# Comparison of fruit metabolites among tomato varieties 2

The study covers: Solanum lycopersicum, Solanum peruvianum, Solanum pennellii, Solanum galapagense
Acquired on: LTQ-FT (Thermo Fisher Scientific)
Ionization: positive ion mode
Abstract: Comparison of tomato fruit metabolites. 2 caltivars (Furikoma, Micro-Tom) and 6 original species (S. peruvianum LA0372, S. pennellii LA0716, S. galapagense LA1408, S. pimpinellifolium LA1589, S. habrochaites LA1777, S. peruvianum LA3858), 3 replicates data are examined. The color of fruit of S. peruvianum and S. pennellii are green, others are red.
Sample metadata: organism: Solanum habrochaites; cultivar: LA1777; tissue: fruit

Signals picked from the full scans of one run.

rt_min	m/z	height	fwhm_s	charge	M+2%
23.30	235.181	3.6e5	20	1	-
23.30	430.244	2.5e5	8	1	-
23.30	575.271	1.5e5	8	1	-
23.34	378.035	4.0e5	35	1	-
23.34	1073.485	1.5e5	6	1	-
23.37	274.181	9.1e4	8	-	-
23.40	499.218	1.1e6	12	1	2
23.40	661.272	3.5e5	12	1	-
23.40	481.207	2.6e5	10	1	-
23.40	678.298	2.4e5	12	1	-
23.40	499.211	1.6e5	12	1	-
23.44	521.166	3.0e5	8	1	-
23.68	577.265	1.8e5	8	1	-
23.68	595.276	9.6e4	8	-	-
23.72	235.181	3.4e5	9	-	-
23.75	501.233	2.2e5	15	1	-
23.79	235.181	3.8e5	35	-	-
23.83	290.175	3.4e5	8	1	-
23.89	290.175	1.0e6	8	1	-
23.89	411.202	6.7e5	8	1	-
23.89	378.036	3.8e5	8	-	-
23.89	573.255	3.6e5	8	1	-
23.89	428.228	3.6e5	12	1	-
23.89	821.398	2.2e5	8	1	-
23.89	411.197	1.1e5	8	1	-
23.89	838.424	1.0e5	8	-	-
24.13	447.129	1.6e5	8	-	-
24.17	235.180	3.5e5	21	1	-
24.17	380.033	1.2e5	136	1	-
24.20	376.039	3.7e5	8	-	-
24.23	487.166	1.9e5	8	-	-
24.49	449.144	2.6e5	11	1	-
24.49	499.217	1.0e5	9	-	-
24.70	376.039	3.8e5	8	-	-
24.70	235.180	3.6e5	28	1	-
24.70	395.134	1.5e5	6	1	-
24.70	430.171	1.3e5	10	-	-
24.73	487.166	2.2e5	10	-	-
24.77	380.033	1.1e5	12	1	-
24.80	235.181	3.5e5	8	1	-
24.84	413.217	2.3e5	11	1	-
24.87	376.039	3.9e5	8	1	-
24.87	235.180	3.7e5	24	1	-
24.91	499.217	2.7e5	10	1	-
24.91	509.259	1.7e5	10	1	-
24.91	481.207	9.3e4	8	-	-
25.04	224.186	1.7e5	9	-	-
25.04	207.159	1.1e5	11	1	-
25.20	235.180	3.5e5	14	-	-
25.23	413.216	1.6e5	8	1	-
25.26	413.217	1.3e5	16	1	-
25.30	380.032	1.3e5	36	-	-
25.37	274.180	2.4e5	6	-	-
25.37	436.233	1.8e5	8	1	-
25.37	825.427	8.6e4	8	-	-
25.53	235.181	3.3e5	12	-	-
25.53	314.139	1.2e5	10	1	-
25.67	415.232	8.7e4	10	-	-
25.74	284.128	1.3e5	12	1	-
25.78	235.180	4.0e5	24	-	-
25.84	499.217	1.8e5	10	1	-
25.90	376.038	4.8e5	111	1	8
25.90	380.032	1.4e5	31	1	-
25.93	413.216	1.9e5	6	-	-
25.96	413.217	1.8e5	11	-	-
26.09	314.139	2.1e5	5	-	-
26.17	314.138	1.1e6	9	1	-
26.17	627.270	3.1e5	10	1	7
26.26	235.180	4.1e5	29	1	-
26.39	235.180	4.3e5	17	1	-
26.55	499.217	2.8e5	10	1	-
26.65	380.032	1.4e5	44	-	-
26.85	235.180	4.3e5	28	1	-
26.92	414.336	1.6e5	8	-	-
27.05	235.181	3.5e5	8	-	-
27.08	235.180	4.1e5	12	-	-
27.18	380.032	1.4e5	26	-	-
27.48	235.180	4.2e5	32	-	-
27.52	609.270	9.6e4	56	-	-
27.62	380.032	1.5e5	58	-	-
27.92	235.180	4.2e5	33	-	-
28.01	271.274	9.1e4	9	-	-
28.18	235.180	4.1e5	27	1	-
28.38	380.032	1.5e5	29	1	-
28.48	235.181	3.7e5	8	-	-
28.86	235.180	4.3e5	43	-	-
29.20	244.191	1.4e5	8	-	-
29.33	235.180	4.3e5	22	1	-
29.33	380.032	1.5e5	49	1	-
29.86	380.032	1.5e5	25	-	-
29.93	235.180	4.3e5	36	-	-
30.17	235.180	4.4e5	18	1	-
30.21	380.032	1.4e5	6	-	-
30.27	380.032	1.5e5	15	-	-
30.36	316.284	1.3e6	9	1	-
30.48	235.180	4.6e5	29	-	-
30.75	380.032	1.6e5	40	1	14
30.78	235.181	4.0e5	7	-	-
30.84	343.295	1.3e5	7	1	-
30.96	299.306	1.0e5	10	-	-
